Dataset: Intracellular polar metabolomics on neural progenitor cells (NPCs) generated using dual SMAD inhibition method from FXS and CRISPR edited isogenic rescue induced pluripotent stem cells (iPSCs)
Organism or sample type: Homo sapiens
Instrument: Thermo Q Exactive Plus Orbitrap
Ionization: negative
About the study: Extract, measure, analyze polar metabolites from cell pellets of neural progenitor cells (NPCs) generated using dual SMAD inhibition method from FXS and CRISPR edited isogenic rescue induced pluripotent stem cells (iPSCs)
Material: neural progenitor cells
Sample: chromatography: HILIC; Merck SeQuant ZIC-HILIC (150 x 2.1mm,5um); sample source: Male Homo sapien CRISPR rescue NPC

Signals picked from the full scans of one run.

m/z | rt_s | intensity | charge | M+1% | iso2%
312.464 | 596 | 1.8e5 | - | - | -
153.055 | 596 | 9.0e4 | - | - | -
264.474 | 597 | 4.6e5 | - | - | -
282.020 | 597 | 4.4e5 | 2 | 23 | -
546.504 | 597 | 2.6e5 | 2 | 48 | -
323.029 | 597 | 2.2e5 | - | - | -
576.946 | 597 | 1.0e5 | 2 | 75 | -
561.946 | 597 | 1.0e5 | - | - | -
78.955 | 597 | 1.0e5 | - | - | -
75.993 | 597 | 8.5e4 | - | - | -
179.034 | 597 | 8.3e4 | - | - | -
528.459 | 597 | 2.2e5 | 1 | 32 | -
549.940 | 597 | 1.1e5 | 1 | 33 | -
91.029 | 598 | 8.8e5 | - | - | -
516.973 | 598 | 8.1e5 | 2 | 49 | -
74.992 | 598 | 6.3e5 | - | - | -
392.904 | 598 | 3.7e5 | 1 | 15 | 13
403.999 | 598 | 3.4e5 | - | - | -
643.026 | 598 | 2.9e5 | 1 | 27 | -
158.925 | 598 | 1.4e5 | - | - | -
150.055 | 598 | 9.2e4 | - | - | -
156.066 | 598 | 8.1e4 | - | - | -
573.963 | 599 | 2.3e5 | 1 | 30 | 21
543.935 | 599 | 1.3e5 | - | - | -
173.082 | 600 | 2.5e5 | - | - | -
189.051 | 600 | 2.0e5 | - | - | -
94.003 | 600 | 2.0e5 | - | - | -
201.078 | 600 | 1.9e5 | - | - | -
158.046 | 600 | 1.9e5 | - | - | -
134.071 | 600 | 1.6e5 | - | - | -
229.084 | 600 | 1.6e5 | - | - | -
196.062 | 600 | 1.5e5 | - | - | -
174.066 | 600 | 1.4e5 | - | - | -
156.056 | 600 | 1.4e5 | - | - | -
151.062 | 600 | 1.3e5 | - | - | -
211.073 | 600 | 1.2e5 | - | - | -
165.077 | 600 | 1.2e5 | - | - | -
199.062 | 600 | 1.2e5 | - | - | -
76.990 | 600 | 1.2e5 | - | - | -
115.014 | 600 | 1.2e5 | - | - | -
212.094 | 600 | 1.1e5 | - | - | -
205.072 | 600 | 1.1e5 | - | - | -
583.966 | 600 | 1.0e5 | - | - | -
723.913 | 600 | 1.0e5 | - | - | -
169.051 | 600 | 9.8e4 | - | - | -
108.032 | 600 | 9.5e4 | - | - | -
135.066 | 600 | 9.3e4 | - | - | -
79.029 | 600 | 8.9e4 | - | - | -
104.024 | 600 | 8.8e4 | - | - | -
142.040 | 600 | 8.5e4 | - | - | -
405.000 | 600 | 1.1e5 | - | - | -
272.000 | 601 | 2.9e5 | - | - | -
565.955 | 601 | 2.1e5 | 1 | 21 | -
98.035 | 601 | 1.9e5 | - | - | -
134.041 | 601 | 1.8e5 | - | - | -
139.006 | 601 | 1.4e5 | - | - | -
308.978 | 601 | 1.2e5 | - | - | -
157.086 | 601 | 1.1e5 | - | - | -
211.001 | 601 | 9.2e4 | - | - | -
289.115 | 602 | 4.8e5 | - | - | -
91.029 | 603 | 5.9e5 | - | - | -
103.998 | 603 | 8.7e4 | - | - | -
480.972 | 603 | 2.1e5 | - | - | -
317.099 | 603 | 1.1e5 | - | - | -
271.105 | 603 | 7.9e4 | - | - | -
96.959 | 604 | 3.5e5 | - | - | -
134.042 | 604 | 1.7e5 | - | - | -
390.868 | 604 | 8.6e4 | 1 | 21 | -
234.913 | 604 | 8.5e5 | - | - | -
536.069 | 604 | 2.1e5 | 1 | 13 | -
294.880 | 604 | 1.3e5 | - | - | -
364.082 | 604 | 1.2e5 | - | - | -
252.924 | 606 | 6.7e5 | - | - | -
152.001 | 606 | 5.5e5 | - | - | -
179.019 | 606 | 5.3e5 | - | - | -
80.964 | 606 | 5.3e5 | - | - | -
262.963 | 606 | 4.8e5 | - | - | -
312.891 | 606 | 4.6e5 | 1 | 15 | 10
330.902 | 606 | 2.3e5 | - | - | -
296.959 | 606 | 1.5e5 | - | - | -
196.975 | 606 | 1.4e5 | - | - | -
314.969 | 606 | 1.2e5 | - | - | -
166.017 | 606 | 1.2e5 | - | - | -
346.056 | 606 | 1.2e5 | - | - | -
332.980 | 606 | 1.0e5 | - | - | -
139.039 | 606 | 1.0e5 | - | - | -
175.946 | 606 | 1.0e5 | - | - | -
154.086 | 606 | 8.0e4 | - | - | -
374.847 | 606 | 2.8e5 | - | - | -
241.012 | 606 | 1.8e5 | - | - | -
462.093 | 606 | 8.6e4 | - | - | -
94.982 | 607 | 8.5e4 | - | - | -
545.103 | 608 | 2.1e5 | - | - | -
260.026 | 608 | 1.2e5 | - | - | -
136.039 | 608 | 9.6e4 | - | - | -
127.003 | 608 | 8.0e4 | - | - | -
502.984 | 609 | 3.3e5 | 1 | 21 | 7
520.993 | 609 | 1.9e5 | - | - | -
445.014 | 609 | 1.0e5 | - | - | -
96.008 | 610 | 9.6e5 | - | - | -
349.054 | 610 | 1.1e5 | - | - | -
185.046 | 610 | 1.1e5 | - | - | -
563.114 | 610 | 7.5e5 | 1 | 18 | 5
425.006 | 610 | 3.0e5 | - | - | -
223.073 | 610 | 1.1e5 | - | - | -
246.099 | 610 | 8.5e4 | - | - | -
92.024 | 611 | 9.8e5 | - | - | -
133.051 | 611 | 8.2e5 | 1 | 8 | -
95.979 | 611 | 6.5e5 | - | - | -
80.964 | 611 | 5.7e5 | - | - | -
149.046 | 611 | 4.8e5 | - | - | -
74.992 | 611 | 4.1e5 | - | - | -
99.019 | 611 | 3.8e5 | - | - | -
108.038 | 611 | 3.0e5 | - | - | -
188.057 | 611 | 2.7e5 | - | - | -
111.055 | 611 | 2.1e5 | - | - | -
225.089 | 611 | 2.1e5 | - | - | -
228.089 | 611 | 1.9e5 | - | - | -
176.057 | 611 | 1.9e5 | - | - | -
539.005 | 611 | 1.7e5 | 1 | 34 | -
135.019 | 611 | 1.6e5 | - | - | -
114.027 | 611 | 1.1e5 | - | - | -
742.069 | 611 | 9.3e4 | - | - | -
456.093 | 611 | 8.5e4 | - | - | -
629.276 | 612 | 3.9e5 | 1 | 35 | 11
363.050 | 612 | 1.8e5 | 1 | 24 | -
511.105 | 612 | 9.6e4 | - | - | -
129.031 | 613 | 4.8e5 | - | - | -
615.260 | 613 | 4.2e5 | 1 | 41 | -
381.061 | 613 | 2.7e5 | - | - | -
200.056 | 613 | 2.7e5 | - | - | -
154.974 | 613 | 2.3e5 | - | - | -
182.045 | 613 | 2.2e5 | - | - | -
473.082 | 613 | 2.2e5 | 1 | 19 | -
601.244 | 613 | 1.9e5 | - | - | -
155.045 | 613 | 1.8e5 | - | - | -
75.771 | 613 | 1.7e5 | - | - | -
286.070 | 613 | 1.6e5 | - | - | -
479.038 | 613 | 1.1e5 | - | - | -
143.070 | 613 | 1.1e5 | - | - | -
263.097 | 613 | 9.0e4 | - | - | -
425.081 | 613 | 9.7e5 | 1 | 13 | 9
459.066 | 613 | 4.2e5 | 1 | 15 | -
345.040 | 613 | 2.0e5 | - | - | -
569.239 | 613 | 1.2e5 | - | - | -
403.009 | 613 | 1.1e5 | - | - | -
325.053 | 613 | 8.2e4 | - | - | -
130.032 | 614 | 5.7e5 | - | - | -
151.037 | 614 | 5.1e5 | - | - | -
226.035 | 614 | 3.4e5 | 1 | 17 | -
643.291 | 614 | 1.7e5 | - | - | -
244.046 | 614 | 1.1e5 | - | - | -
150.041 | 614 | 9.9e4 | - | - | -
259.094 | 614 | 9.2e4 | - | - | -
100.984 | 614 | 8.3e4 | - | - | -
228.089 | 614 | 1.9e5 | - | - | -
513.022 | 614 | 1.8e5 | - | - | -
230.104 | 614 | 1.3e5 | - | - | -
232.084 | 614 | 1.1e5 | - | - | -
224.094 | 614 | 7.9e4 | - | - | -
134.035 | 616 | 9.5e5 | - | - | -
157.051 | 616 | 9.0e5 | - | - | -
136.050 | 616 | 9.0e5 | - | - | -
171.067 | 616 | 8.7e5 | - | - | -
130.040 | 616 | 8.4e5 | - | - | -
90.008 | 616 | 8.4e5 | - | - | -
120.056 | 616 | 7.5e5 | - | - | -
159.067 | 616 | 7.5e5 | - | - | -
186.078 | 616 | 7.1e5 | - | - | -
133.051 | 616 | 6.8e5 | - | - | -
105.045 | 616 | 6.5e5 | - | - | -
175.062 | 616 | 6.1e5 | - | - | -
150.066 | 616 | 6.0e5 | - | - | -
147.067 | 616 | 5.8e5 | - | - | -
80.964 | 616 | 5.4e5 | - | - | -
187.062 | 616 | 4.7e5 | - | - | -
162.066 | 616 | 4.7e5 | - | - | -
172.062 | 616 | 4.6e5 | - | - | -
93.008 | 616 | 4.3e5 | - | - | -
119.024 | 616 | 4.0e5 | - | - | -
189.077 | 616 | 4.0e5 | - | - | -
160.051 | 616 | 3.9e5 | - | - | -
198.078 | 616 | 3.6e5 | - | - | -
146.035 | 616 | 3.6e5 | - | - | -
144.056 | 616 | 3.6e5 | - | - | -
173.046 | 616 | 3.5e5 | - | - | -
133.040 | 616 | 3.5e5 | - | - | -
177.077 | 616 | 3.1e5 | - | - | -
213.089 | 616 | 3.1e5 | - | - | -
146.071 | 616 | 3.1e5 | - | - | -
158.046 | 616 | 3.0e5 | - | - | -
184.062 | 616 | 2.9e5 | - | - | -
173.082 | 616 | 2.9e5 | - | - | -
116.024 | 616 | 2.7e5 | - | - | -
214.073 | 616 | 2.6e5 | - | - | -
210.078 | 616 | 2.6e5 | - | - | -
241.083 | 616 | 2.5e5 | 1 | 10 | -
201.078 | 616 | 2.5e5 | - | - | -
135.055 | 616 | 2.5e5 | - | - | -
196.062 | 616 | 2.4e5 | - | - | -
164.046 | 616 | 2.3e5 | - | - | -
174.066 | 616 | 2.2e5 | - | - | -
150.030 | 616 | 2.2e5 | - | - | -
190.073 | 616 | 2.1e5 | - | - | -
156.056 | 616 | 2.0e5 | - | - | -
108.055 | 616 | 1.9e5 | - | - | -
119.060 | 616 | 1.9e5 | - | - | -
212.094 | 616 | 1.8e5 | - | - | -
162.077 | 616 | 1.7e5 | - | - | -
169.051 | 616 | 1.6e5 | - | - | -
239.105 | 616 | 1.5e5 | - | - | -
135.066 | 616 | 1.5e5 | - | - | -
158.071 | 616 | 1.4e5 | - | - | -
165.077 | 616 | 1.4e5 | - | - | -
229.084 | 616 | 1.4e5 | - | - | -
306.090 | 616 | 1.3e5 | - | - | -
243.100 | 616 | 1.2e5 | - | - | -
181.050 | 616 | 1.1e5 | - | - | -
137.071 | 616 | 1.1e5 | - | - | -
170.046 | 616 | 1.1e5 | - | - | -
176.046 | 616 | 1.1e5 | - | - | -
240.089 | 616 | 1.0e5 | - | - | -
227.104 | 616 | 9.6e4 | - | - | -
102.026 | 616 | 9.1e4 | - | - | -
216.051 | 616 | 9.0e4 | - | - | -
629.156 | 616 | 8.1e4 | - | - | -
251.105 | 616 | 7.9e4 | - | - | -
325.065 | 616 | 2.7e5 | - | - | -
285.086 | 616 | 1.5e5 | - | - | -
423.043 | 616 | 1.0e5 | - | - | -
82.028 | 617 | 7.6e5 | - | - | -
108.019 | 617 | 7.1e5 | - | - | -
82.040 | 617 | 5.7e5 | - | - | -
124.050 | 617 | 5.4e5 | - | - | -
110.035 | 617 | 4.5e5 | - | - | -
86.023 | 617 | 3.2e5 | - | - | -
138.066 | 617 | 3.0e5 | - | - | -
303.098 | 617 | 2.6e5 | - | - | -
97.039 | 617 | 2.5e5 | - | - | -
152.045 | 617 | 2.3e5 | - | - | -
138.030 | 617 | 2.0e5 | - | - | -
134.071 | 617 | 2.0e5 | - | - | -
609.180 | 617 | 1.8e5 | - | - | -
96.055 | 617 | 1.7e5 | - | - | -
147.055 | 617 | 1.4e5 | - | - | -
118.003 | 617 | 1.3e5 | - | - | -
96.044 | 617 | 1.2e5 | - | - | -
156.066 | 617 | 1.1e5 | - | - | -
156.029 | 617 | 1.1e5 | - | - | -
302.912 | 617 | 8.1e4 | 3 | 82 | -
421.066 | 619 | 1.5e5 | - | - | -
118.997 | 620 | 6.7e5 | - | - | -
150.055 | 620 | 8.4e4 | - | - | -
82.945 | 620 | 8.1e4 | - | - | -
252.983 | 622 | 9.6e4 | - | - | -
75.007 | 623 | 7.5e5 | - | - | -
402.011 | 623 | 2.9e5 | - | - | -
250.039 | 623 | 2.4e5 | 1 | 21 | -
374.846 | 623 | 1.0e5 | - | - | -
294.029 | 623 | 3.5e5 | 1 | 12 | -
440.133 | 624 | 2.2e5 | 1 | 25 | -
744.085 | 624 | 2.0e5 | - | - | -
106.980 | 624 | 1.6e5 | - | - | -
230.068 | 624 | 1.5e5 | - | - | -
340.940 | 624 | 1.4e5 | - | - | -
232.028 | 624 | 8.4e4 | - | - | -
103.998 | 624 | 7.9e4 | - | - | -
314.880 | 626 | 3.0e5 | - | - | -
371.538 | 626 | 2.7e5 | - | - | -
194.905 | 626 | 2.7e5 | - | - | -
236.902 | 626 | 2.5e5 | - | - | -
170.984 | 626 | 2.4e5 | - | - | -
175.946 | 626 | 1.6e5 | - | - | -
199.969 | 626 | 9.3e4 | - | - | -
76.003 | 626 | 8.8e4 | - | - | -
80.964 | 627 | 6.0e5 | - | - | -
210.078 | 627 | 1.9e5 | - | - | -
120.019 | 627 | 1.4e5 | - | - | -
203.093 | 627 | 1.2e5 | - | - | -
155.035 | 627 | 1.2e5 | - | - | -
146.054 | 627 | 1.2e5 | - | - | -
89.013 | 627 | 1.1e5 | - | - | -
191.057 | 627 | 1.0e5 | - | - | -
135.066 | 627 | 1.0e5 | - | - | -
426.890 | 627 | 9.7e4 | - | - | -
172.051 | 627 | 9.4e4 | - | - | -
393.073 | 627 | 6.2e5 | 1 | 12 | -
133.050 | 628 | 6.4e5 | - | - | -
150.970 | 628 | 5.9e5 | - | - | -
74.992 | 628 | 3.7e5 | - | - | -
372.858 | 628 | 2.5e5 | 1 | 23 | 7
236.910 | 628 | 1.6e5 | - | - | -
254.921 | 628 | 1.5e5 | - | - | -
169.980 | 628 | 1.4e5 | - | - | -
166.061 | 628 | 1.4e5 | - | - | -
178.061 | 628 | 1.1e5 | - | - | -
168.066 | 628 | 8.6e4 | - | - | -
294.881 | 629 | 3.8e5 | - | - | -
313.891 | 630 | 2.4e5 | - | - | -
408.879 | 630 | 2.1e5 | 1 | 22 | -
131.045 | 630 | 1.6e5 | - | - | -
348.912 | 630 | 1.6e5 | - | - | -
247.057 | 630 | 1.6e5 | - | - | -
110.974 | 630 | 1.3e5 | - | - | -
314.888 | 630 | 1.3e5 | - | - | -
94.976 | 630 | 1.2e5 | - | - | -
216.928 | 630 | 1.1e5 | - | - | -
110.043 | 630 | 8.6e4 | - | - | -
330.902 | 630 | 6.9e5 | 1 | 15 | 12
390.869 | 630 | 3.1e5 | 1 | 22 | -
338.067 | 631 | 4.2e5 | 1 | 12 | -
235.913 | 631 | 2.3e5 | 1 | 16 | -
253.924 | 631 | 1.8e5 | - | - | -
74.992 | 633 | 3.3e5 | - | - | -
176.943 | 633 | 1.1e5 | - | - | -
145.013 | 633 | 9.4e4 | - | - | -
205.035 | 633 | 8.4e4 | - | - | -
254.991 | 634 | 6.3e5 | 1 | 8 | -
173.957 | 634 | 3.0e5 | - | - | -
307.080 | 634 | 1.9e5 | - | - | -
189.003 | 634 | 1.5e5 | - | - | -
162.077 | 634 | 1.4e5 | - | - | -
156.056 | 634 | 1.3e5 | - | - | -
169.051 | 634 | 1.3e5 | - | - | -
199.062 | 634 | 1.3e5 | - | - | -
205.073 | 634 | 1.2e5 | - | - | -
142.040 | 634 | 1.2e5 | - | - | -
89.013 | 634 | 1.2e5 | - | - | -
151.062 | 634 | 1.1e5 | - | - | -
191.093 | 634 | 1.1e5 | - | - | -
213.078 | 634 | 9.8e4 | - | - | -
158.035 | 634 | 9.5e4 | - | - | -
127.003 | 634 | 8.9e4 | - | - | -
217.072 | 634 | 8.0e4 | - | - | -
232.924 | 634 | 4.1e5 | - | - | -
225.089 | 634 | 1.6e5 | - | - | -
239.105 | 634 | 8.1e4 | - | - | -
209.030 | 636 | 8.6e5 | - | - | -
208.934 | 636 | 3.3e5 | - | - | -
192.087 | 636 | 3.1e5 | - | - | -
174.954 | 636 | 2.5e5 | - | - | -
175.024 | 636 | 2.4e5 | - | - | -
218.012 | 636 | 2.1e5 | - | - | -
174.066 | 636 | 1.5e5 | - | - | -
390.982 | 636 | 1.5e5 | 1 | 13 | -
161.082 | 636 | 1.4e5 | - | - | -
210.931 | 636 | 1.4e5 | - | - | -
155.946 | 636 | 1.3e5 | - | - | -
140.071 | 636 | 1.0e5 | - | - | -
191.057 | 636 | 9.8e4 | - | - | -
120.011 | 636 | 9.7e4 | - | - | -
195.050 | 636 | 9.4e4 | - | - | -
233.924 | 636 | 8.8e4 | - | - | -
156.943 | 636 | 8.4e4 | - | - | -
332.969 | 636 | 1.2e5 | - | - | -
170.996 | 637 | 4.2e5 | - | - | -
147.029 | 637 | 4.2e5 | - | - | -
237.091 | 637 | 2.2e5 | - | - | -
313.004 | 637 | 2.1e5 | - | - | -
124.006 | 637 | 1.7e5 | - | - | -
166.017 | 637 | 1.5e5 | - | - | -
204.088 | 637 | 1.1e5 | - | - | -
130.035 | 637 | 9.3e4 | - | - | -
322.930 | 639 | 6.4e5 | 1 | 9 | 8
96.976 | 639 | 6.4e5 | - | - | -
148.963 | 639 | 4.0e5 | - | - | -
156.935 | 639 | 3.6e5 | - | - | -
262.953 | 639 | 1.7e5 | - | - | -
326.188 | 639 | 1.1e5 | - | - | -
165.018 | 639 | 1.1e5 | - | - | -
248.080 | 639 | 9.7e4 | - | - | -
172.969 | 639 | 7.9e4 | - | - | -
226.942 | 639 | 6.7e5 | 1 | 2 | 5
95.979 | 640 | 9.9e5 | - | - | -
288.950 | 640 | 3.3e5 | - | - | -
400.907 | 640 | 1.5e5 | 1 | 17 | -
118.021 | 640 | 8.8e4 | - | - | -
340.931 | 640 | 2.6e5 | - | - | -
406.903 | 641 | 2.9e5 | - | - | -
148.014 | 641 | 1.0e5 | - | - | -
140.045 | 641 | 9.2e4 | - | - | -
366.927 | 641 | 8.4e4 | 1 | 17 | -
267.066 | 641 | 8.0e4 | - | - | -
210.972 | 641 | 7.9e4 | - | - | -
228.051 | 642 | 7.4e5 | 1 | 10 | -
265.148 | 642 | 1.8e5 | - | - | -
318.094 | 642 | 1.7e5 | 1 | 9 | -
275.089 | 643 | 8.0e5 | 1 | 15 | 2
91.029 | 643 | 7.9e5 | - | - | -
588.076 | 643 | 2.7e5 | 1 | 20 | 6
292.892 | 643 | 2.7e5 | - | - | -
116.927 | 643 | 1.7e5 | - | - | -
310.902 | 643 | 1.7e5 | - | - | -
152.045 | 643 | 1.7e5 | - | - | -
211.073 | 643 | 1.7e5 | - | - | -
133.059 | 643 | 1.5e5 | - | - | -
212.093 | 643 | 1.4e5 | - | - | -
156.056 | 643 | 1.3e5 | - | - | -
166.061 | 643 | 1.2e5 | - | - | -
199.073 | 643 | 1.2e5 | - | - | -
